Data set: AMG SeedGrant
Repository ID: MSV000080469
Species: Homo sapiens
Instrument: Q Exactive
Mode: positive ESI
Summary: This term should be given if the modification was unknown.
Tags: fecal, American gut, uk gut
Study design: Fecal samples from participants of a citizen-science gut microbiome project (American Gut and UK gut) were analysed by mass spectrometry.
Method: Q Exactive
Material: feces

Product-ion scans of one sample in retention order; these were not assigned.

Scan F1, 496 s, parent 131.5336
WEAK: 78.9993 111.0204 113.9641. MEDIUM: 86.0969 87.0045 106.0151 116.9723 121.9663. STRONG: 115.9642. VERY STRONG: 88.0047 97.0099.

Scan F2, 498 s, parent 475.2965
MEDIUM: 251.0461 475.2961. STRONG: 307.1088 419.2338. VERY STRONG: 363.1713.

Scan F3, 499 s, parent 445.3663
WEAK: 81.0704 83.0860 95.0859 97.1014 109.1016 149.0962 177.0907 219.1379. MEDIUM: 163.1117 191.1067 205.1214 445.3695. STRONG: 427.3578. VERY STRONG: 165.0909.

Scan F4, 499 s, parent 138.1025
WEAK: 94.0655 97.0402 98.0844 110.0713 128.9509. MEDIUM: 80.0501 83.0608 95.0607 96.0558 96.0812 111.0918 121.0762. STRONG: 97.0764. VERY STRONG: 138.1022.

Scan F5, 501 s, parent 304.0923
WEAK: 96.0447 106.0288 151.0501 152.0579 258.0868 258.1491. MEDIUM: 179.0448 276.0973. STRONG: 226.0607 244.0713. VERY STRONG: 304.0923.

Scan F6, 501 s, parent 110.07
WEAK: 77.9992 90.9481. MEDIUM: 96.0097. VERY STRONG: 87.0045 110.0715.

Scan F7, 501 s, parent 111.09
WEAK: 83.0607 87.0044 94.0656. MEDIUM: 106.0151. VERY STRONG: 88.0047 97.0099 111.0919.

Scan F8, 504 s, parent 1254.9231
WEAK: 101.0963 159.1369 349.2562. MEDIUM: 87.0444 99.0809 291.2167. STRONG: 115.0755 233.1744 1254.9187. VERY STRONG: 117.0911 175.1326.

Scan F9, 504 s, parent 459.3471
WEAK: 97.1015 149.0957 177.0908 199.1118 231.1382. MEDIUM: 191.1064 203.1063 205.1222 395.3302 423.3244. STRONG: 413.3410 441.3356 459.3468. VERY STRONG: 165.0909.

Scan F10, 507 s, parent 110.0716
WEAK: 83.0609 90.9481. MEDIUM: 77.9992 96.0097. VERY STRONG: 87.0045 110.0715.

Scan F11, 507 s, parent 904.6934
WEAK: 133.0861 159.1378 249.2063 289.2378 887.6657. MEDIUM: 101.0963 175.1328 191.1635 231.1953 233.1741. STRONG: 117.0911. VERY STRONG: 115.1119 173.1534 904.6916.

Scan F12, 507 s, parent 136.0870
WEAK: 83.0609 84.0758 91.0548 119.0604 121.0632. STRONG: 95.0609 96.0686 109.0763. VERY STRONG: 136.0868.

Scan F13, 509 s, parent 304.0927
WEAK: 106.0289 151.0497 152.0578 258.0868. MEDIUM: 179.0452 276.0973. STRONG: 226.0606 244.0714. VERY STRONG: 304.0922.

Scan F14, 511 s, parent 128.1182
WEAK: 85.0400. MEDIUM: 128.1182. STRONG: 85.0765. VERY STRONG: 111.0919.

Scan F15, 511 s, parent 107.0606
WEAK: 79.0163. MEDIUM: 79.0548. STRONG: 80.0500. VERY STRONG: 107.0607.

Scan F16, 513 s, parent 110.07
WEAK: 77.9994 83.0608 90.9481 93.0450. MEDIUM: 96.0097. STRONG: 87.0045. VERY STRONG: 110.0715.

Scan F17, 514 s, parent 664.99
WEAK: 87.0444 157.1222 204.1533 447.3457 465.3414. MEDIUM: 99.0808 101.0964 291.2160 349.2580 407.2994. STRONG: 115.0755 233.1743. VERY STRONG: 117.0911 175.1327.

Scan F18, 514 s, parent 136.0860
WEAK: 82.0656 83.0609 91.0552 93.0453 94.0482 94.0655 107.0608 108.0557 118.0652. MEDIUM: 96.0686 119.0604. STRONG: 95.0608 109.0763. VERY STRONG: 136.0868.

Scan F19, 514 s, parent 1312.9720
WEAK: 87.0447 101.0967 139.1522 407.2973 1166.1350 1209.0226. MEDIUM: 99.0808 115.0758 291.2164. STRONG: 175.1327 233.1745 1312.9745. VERY STRONG: 117.0911.

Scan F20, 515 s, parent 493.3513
MEDIUM: 103.0148 117.0910 289.9142 462.8561 475.3711 476.3036. VERY STRONG: 86.0605.

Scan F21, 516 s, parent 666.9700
WEAK: 447.3456. MEDIUM: 81.0317 99.0808 101.0965 118.0945 176.1361 234.1776 291.2159 349.2571 666.9686. STRONG: 115.0755 175.1327 233.1743. VERY STRONG: 117.0911.

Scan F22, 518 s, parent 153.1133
WEAK: 83.0608 109.0762 126.1025. MEDIUM: 85.0765 95.0608 111.0795. STRONG: 110.0715 111.0918 136.0868. VERY STRONG: 112.0871 153.1133.

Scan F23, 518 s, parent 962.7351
WEAK: 87.0446 133.0859 233.1743 945.7153. MEDIUM: 89.0603 101.0964 175.1330 231.1951 311.2934. STRONG: 117.0911. VERY STRONG: 115.1119 173.1535 962.7319.

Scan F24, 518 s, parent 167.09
WEAK: 111.0918 124.0870 126.1025. MEDIUM: 109.0762 150.1025. STRONG: 167.0924. VERY STRONG: 125.0823.

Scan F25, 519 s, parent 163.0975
WEAK: 98.0717 107.0606 110.0715. MEDIUM: 95.0608 120.0558 121.0760 140.0817 146.0714. STRONG: 81.0453 82.0530 136.0869. VERY STRONG: 122.0714 123.0792 163.0977.

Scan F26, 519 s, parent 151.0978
WEAK: 82.0657 84.0561 89.0601 93.0451 107.0609 108.0559. MEDIUM: 83.0608 109.0762 124.0869 134.0711. STRONG: 110.0715. VERY STRONG: 111.0793 151.0976.

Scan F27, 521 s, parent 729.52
WEAK: 87.0445 89.0602 99.0809 129.0547 247.1532 447.3458. MEDIUM: 86.0605 103.0757 115.0756 175.1328 189.1122 233.1742. STRONG: 117.0912. VERY STRONG: 131.0703.

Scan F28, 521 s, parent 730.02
WEAK: 99.0808 101.0963 305.1949 447.3467. MEDIUM: 103.0756 115.0756 175.1327 189.1119 233.1744 247.1535. STRONG: 117.0911. VERY STRONG: 131.0703.

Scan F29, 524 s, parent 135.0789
WEAK: 83.0245 95.0608 108.0686. MEDIUM: 84.0323. VERY STRONG: 93.0451 94.0529 135.0790.

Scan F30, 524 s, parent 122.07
WEAK: 105.0450. MEDIUM: 82.0530 95.0607. STRONG: 81.0452. VERY STRONG: 122.0713.

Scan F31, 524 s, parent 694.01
WEAK: 87.0445 97.0651 173.1173 447.3460 465.3417. MEDIUM: 99.0807 101.0963 291.2159 349.2575 407.2996. STRONG: 115.0755 233.1743. VERY STRONG: 117.0911 175.1327.

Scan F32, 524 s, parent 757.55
WEAK: 89.0602 103.0394 115.0758 318.2278. MEDIUM: 117.0911 144.1018 175.1329 202.1432 233.1744 260.1855. VERY STRONG: 86.0605.

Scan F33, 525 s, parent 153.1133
MEDIUM: 85.0765 95.0607 109.0763 111.0797. STRONG: 110.0715 111.0918 136.0868. VERY STRONG: 112.0871 153.1133.

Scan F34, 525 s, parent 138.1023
WEAK: 80.0500 81.0452 96.0810 97.0402 98.0843 110.0715. MEDIUM: 83.0609 94.0656 95.0607 96.0561 111.0920 121.0762. STRONG: 97.0764. VERY STRONG: 138.1024.

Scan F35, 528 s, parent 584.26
WEAK: 227.1169 269.1037 271.1076 298.1307 300.1447 511.2309 525.2492 569.2405. VERY STRONG: 286.1308 299.1385 584.2621.

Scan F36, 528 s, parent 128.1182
WEAK: 85.0401. MEDIUM: 128.1182. STRONG: 85.0765. VERY STRONG: 111.0919.

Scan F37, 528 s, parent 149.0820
WEAK: 85.0403 95.0605 106.0404 109.0638 109.0762 121.0289 132.0558. MEDIUM: 81.0452 107.0607 108.0566 140.0818. STRONG: 108.0685 122.0714. VERY STRONG: 149.0821.

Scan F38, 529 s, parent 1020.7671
WEAK: 97.1014 115.0753 159.1375 289.2377. MEDIUM: 101.0963 175.1324 191.1643 233.1746. STRONG: 117.0912 231.1950. VERY STRONG: 115.1119 173.1535 1020.7733.

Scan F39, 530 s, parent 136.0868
WEAK: 82.0658 83.0609 91.0545 93.0451 94.0485 94.0656 107.0606 119.0603. STRONG: 95.0608 96.0686 109.0763. VERY STRONG: 136.0869.

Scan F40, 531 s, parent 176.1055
WEAK: 93.0452 108.0684 153.0891 161.0818. MEDIUM: 82.0531 94.0530 95.0607 136.0743 149.0825. STRONG: 134.0712. VERY STRONG: 135.0790 176.1055.

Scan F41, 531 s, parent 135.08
WEAK: 82.0530 83.0245 95.0606 108.0560 108.0687. MEDIUM: 84.0323. VERY STRONG: 93.0451 94.0529 135.0790.

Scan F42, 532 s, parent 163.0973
WEAK: 97.0763 98.0716 110.0713 120.0560 121.0761 146.0711. MEDIUM: 95.0607 140.0817. STRONG: 81.0452 136.0868. VERY STRONG: 82.0530 122.0714 123.0792 163.0976.

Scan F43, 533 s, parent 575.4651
MEDIUM: 81.0705 95.0859 125.0959 135.1169 265.2155 279.2322 389.3404 461.3621 521.4330 539.4468. STRONG: 403.3569 475.3762 575.4681. VERY STRONG: 557.4565.

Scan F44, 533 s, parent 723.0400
WEAK: 87.0445 97.0651 173.1176 447.3459 465.3413. MEDIUM: 99.0807 101.0964 291.2158 349.2577 407.2996. STRONG: 115.0755 233.1743. VERY STRONG: 117.0911 175.1327.

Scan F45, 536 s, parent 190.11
WEAK: 167.0060. MEDIUM: 80.0500 107.0605 108.0560 110.0715 122.0714 136.0865 148.0866 149.0233 150.0899 163.0977 173.0821. VERY STRONG: 149.0820 190.1082.

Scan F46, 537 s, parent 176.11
WEAK: 93.0451 94.0406 108.0685 120.0556 149.0820 153.0894 161.0820. MEDIUM: 82.0531 94.0529 95.0607 136.0742. STRONG: 134.0712. VERY STRONG: 135.0790.

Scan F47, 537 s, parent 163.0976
WEAK: 97.0763 98.0716 110.0716 120.0555 121.0760. MEDIUM: 95.0608 140.0818 146.0714. STRONG: 81.0452 82.0531 136.0868. VERY STRONG: 122.0714 123.0792 163.0976.

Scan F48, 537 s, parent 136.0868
WEAK: 80.0501 81.0453 82.0657 83.0609 93.0453 94.0479 94.0655 107.0607 108.0559. MEDIUM: 119.0604. STRONG: 95.0609 96.0686 109.0762. VERY STRONG: 136.0869.

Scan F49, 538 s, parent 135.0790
WEAK: 81.0453 83.0245 95.0606 108.0559 108.0686. MEDIUM: 84.0322. VERY STRONG: 93.0451 94.0529 135.0790.

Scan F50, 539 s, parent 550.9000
MEDIUM: 89.0601 101.0965 174.1567 175.1329 185.1343 214.1555 233.1744 243.1756 429.2803. STRONG: 81.0317 117.0912 231.1947. VERY STRONG: 115.1120 173.1535.

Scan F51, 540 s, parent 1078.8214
WEAK: 115.0758 159.1385 191.1641 233.1755. MEDIUM: 101.0964 175.1330. STRONG: 117.0911 231.1954. VERY STRONG: 115.1119 173.1535 1078.8154.

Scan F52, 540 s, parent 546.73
WEAK: 89.0601 118.0579 133.0857 291.2152 349.2581 447.3445. MEDIUM: 115.0755 175.0964 233.1382 233.1742 291.1792. STRONG: 117.0911 175.1327. VERY STRONG: 117.0548.

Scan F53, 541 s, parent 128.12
WEAK: 85.0401. MEDIUM: 85.0765 128.1182. VERY STRONG: 111.0919.

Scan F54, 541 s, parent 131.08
WEAK: 98.0842 113.1075 116.9723 121.9661. MEDIUM: 89.9403 98.0477 107.9508 113.9639 131.0817. STRONG: 87.0046 115.9640. VERY STRONG: 85.0765 88.0047 97.0099.

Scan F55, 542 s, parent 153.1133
WEAK: 109.0764 126.1028. MEDIUM: 85.0764 95.0607 110.0715 111.0795. STRONG: 111.0917 136.0867. VERY STRONG: 112.0871 153.1132.

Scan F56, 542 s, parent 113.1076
WEAK: 79.0547 81.0577 82.0655 84.0813 85.0764 94.0654 96.0446. MEDIUM: 86.0604 95.0607. VERY STRONG: 83.0609 96.0811 113.1074.

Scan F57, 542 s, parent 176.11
WEAK: 93.0450 120.0555 136.0742 149.0818 153.0894 161.0818. MEDIUM: 94.0529 95.0607 108.0682. STRONG: 82.0530 134.0711. VERY STRONG: 135.0789.

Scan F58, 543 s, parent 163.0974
WEAK: 97.0765 98.0715 110.0714 120.0556. MEDIUM: 95.0607 121.0761 140.0814 146.0710. STRONG: 81.0452 82.0530 136.0867. VERY STRONG: 122.0713 123.0790 163.0975.

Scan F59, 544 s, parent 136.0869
WEAK: 81.0454 82.0656 83.0609 93.0451 94.0478 94.0531 94.0656 107.0606 121.0638. MEDIUM: 119.0604. STRONG: 95.0609 96.0685 109.0762. VERY STRONG: 136.0869.

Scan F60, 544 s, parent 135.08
WEAK: 82.0530 83.0246 95.0607 108.0556 108.0684. MEDIUM: 84.0322. VERY STRONG: 93.0451 94.0529 135.0789.

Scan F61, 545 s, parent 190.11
WEAK: 107.0604 111.0792. MEDIUM: 80.0500 108.0559 110.0716 122.0713 148.0865 149.0230 150.0897 163.0975 167.0061 173.0819. VERY STRONG: 149.0820 190.1082.

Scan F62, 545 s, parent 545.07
MEDIUM: 86.0602 115.0751 188.1280 218.1738 447.3483. STRONG: 124.0870 160.1331 175.1323 233.1742. VERY STRONG: 117.0909 130.0860.

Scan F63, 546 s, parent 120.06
MEDIUM: 80.0374. VERY STRONG: 79.0296 93.0451.

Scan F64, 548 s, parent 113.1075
WEAK: 79.0547 81.0578 82.0656 84.0810 85.0764 86.0606 94.0655 96.0447. MEDIUM: 95.0609. STRONG: 83.0609. VERY STRONG: 96.0811 113.1074.

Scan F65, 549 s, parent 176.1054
WEAK: 93.0451 108.0685 120.0556 136.0742 149.0820 153.0896 161.0819. MEDIUM: 82.0530 94.0529 95.0607. STRONG: 134.0712. VERY STRONG: 135.0790 176.1056.

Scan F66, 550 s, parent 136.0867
WEAK: 80.0499 81.0453 82.0656 83.0609 93.0451 94.0485 94.0657 107.0606 108.0560. MEDIUM: 119.0604. STRONG: 95.0608 96.0686 109.0762. VERY STRONG: 136.0869.

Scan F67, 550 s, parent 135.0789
WEAK: 95.0608. MEDIUM: 84.0324. VERY STRONG: 93.0452 94.0529 135.0790.

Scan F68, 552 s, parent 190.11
WEAK: 85.0400 110.0713 111.0794. MEDIUM: 80.0499 108.0559 122.0714 148.0863 149.0233 150.0898 163.0973 167.0062 173.0820. VERY STRONG: 149.0820 190.1082.

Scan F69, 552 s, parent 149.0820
WEAK: 83.0610 85.0402 95.0607 109.0640 109.0765 132.0560. MEDIUM: 81.0452 107.0607 121.0286 140.0816. STRONG: 122.0714. VERY STRONG: 108.0685 149.0821.

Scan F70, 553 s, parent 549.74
WEAK: 103.0394 260.1857. MEDIUM: 115.0757 175.1330 202.1434 233.1747. STRONG: 117.0912 144.1017. VERY STRONG: 86.0605.

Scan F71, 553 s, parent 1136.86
WEAK: 115.0757 233.1745 249.2064 289.2374 447.3519. MEDIUM: 101.0965 175.1329 231.1953. STRONG: 117.0912. VERY STRONG: 115.1119 173.1534 1136.8569.

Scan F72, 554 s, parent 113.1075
WEAK: 79.0549 81.0579 82.0657 84.0813 85.0766 86.0607 86.0797 96.0450. MEDIUM: 95.0608. VERY STRONG: 83.0609 96.0812 113.1075.

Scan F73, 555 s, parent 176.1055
WEAK: 93.0454 108.0684 120.0557 136.0743 149.0822 153.0897. MEDIUM: 94.0529 95.0608 161.0820. STRONG: 82.0530 134.0712. VERY STRONG: 135.0790 176.1055.

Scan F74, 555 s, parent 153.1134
WEAK: 97.0764 109.0763 126.1028. MEDIUM: 85.0765 95.0608 110.0716 111.0797. STRONG: 111.0918 136.0868. VERY STRONG: 112.0871 153.1133.

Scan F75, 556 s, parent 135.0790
WEAK: 82.0530 83.0244 95.0608 108.0560 108.0685. MEDIUM: 84.0323. VERY STRONG: 93.0451 94.0529 135.0790.

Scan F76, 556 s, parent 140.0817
WEAK: 81.0454 98.0965 100.0635. MEDIUM: 82.0656 97.0764 99.0920 111.0919 116.9720 123.0554 123.0917. STRONG: 99.0557 122.0714. VERY STRONG: 98.0716 140.0817.

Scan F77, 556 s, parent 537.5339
WEAK: 519.5284. VERY STRONG: 281.2946 282.2786 299.3050 537.5348.

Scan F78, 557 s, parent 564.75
MEDIUM: 101.0963 115.0758 124.0905 148.0971 211.1522 407.2967 447.3488. STRONG: 160.1327 188.1279 233.1738 246.1699. VERY STRONG: 117.0911 130.0862 175.1328.

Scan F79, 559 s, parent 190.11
WEAK: 107.0607 110.0716 111.0793. MEDIUM: 80.0500 108.0560 122.0714 148.0865 149.0233 150.0896 163.0977 167.0064 173.0821. VERY STRONG: 149.0821 190.1084.

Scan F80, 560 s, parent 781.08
WEAK: 87.0447 204.1540 262.1959 447.3454 465.3417. MEDIUM: 99.0808 101.0965 291.2158 349.2587 407.2999. STRONG: 115.0756 233.1744. VERY STRONG: 117.0912 175.1328.

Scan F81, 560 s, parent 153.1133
WEAK: 109.0763 126.1029. MEDIUM: 85.0765 95.0608 110.0716 111.0797. STRONG: 111.0919 136.0868. VERY STRONG: 112.0871 153.1133.

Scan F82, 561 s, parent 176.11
WEAK: 93.0451 120.0557 136.0741 149.0819 153.0894 161.0820. MEDIUM: 94.0530 95.0607 108.0684. STRONG: 82.0531 134.0713. VERY STRONG: 135.0790.

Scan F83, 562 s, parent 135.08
WEAK: 83.0245 95.0606 108.0563 108.0686. MEDIUM: 84.0323. VERY STRONG: 93.0452 94.0530 135.0790.

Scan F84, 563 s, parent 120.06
MEDIUM: 80.0374. VERY STRONG: 79.0296 93.0451.

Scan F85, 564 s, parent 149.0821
WEAK: 83.0608 95.0609 109.0638 109.0763 121.0287 132.0560. MEDIUM: 81.0454 85.0402 107.0605 108.0567 140.0819. STRONG: 122.0714. VERY STRONG: 108.0685 149.0823.

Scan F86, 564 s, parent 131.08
WEAK: 87.0447 121.9662. MEDIUM: 87.0045 89.9403 98.0478 106.0147 107.9510 113.9639 116.9720 131.0820. STRONG: 115.9642. VERY STRONG: 85.0765 88.0047 97.0099.

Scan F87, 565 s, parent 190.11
WEAK: 85.0401 107.0606 110.0715. MEDIUM: 80.0501 108.0560 122.0712 148.0866 149.0232 150.0900 163.0977 167.0065 173.0818. VERY STRONG: 149.0820 190.1083.

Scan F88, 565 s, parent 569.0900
WEAK: 87.0641 115.0758 260.1870. MEDIUM: 175.1329 202.1432 233.1748. STRONG: 117.0912 144.1018. VERY STRONG: 86.0605.

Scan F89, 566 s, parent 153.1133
WEAK: 109.0763 126.1027. MEDIUM: 85.0765 95.0608 110.0715 111.0796. STRONG: 111.0918 136.0868. VERY STRONG: 112.0871 153.1132.

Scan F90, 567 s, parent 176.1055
WEAK: 93.0450 120.0556 136.0742 149.0821 153.0896 161.0817. MEDIUM: 94.0530 95.0608 108.0685. STRONG: 82.0531 134.0713. VERY STRONG: 135.0790 176.1056.

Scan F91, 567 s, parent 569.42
WEAK: 102.0777 131.0985 260.1851 278.1954. MEDIUM: 115.0755 144.1020 175.1325 202.1436 233.1739 291.2162. STRONG: 117.0911. VERY STRONG: 86.0605.
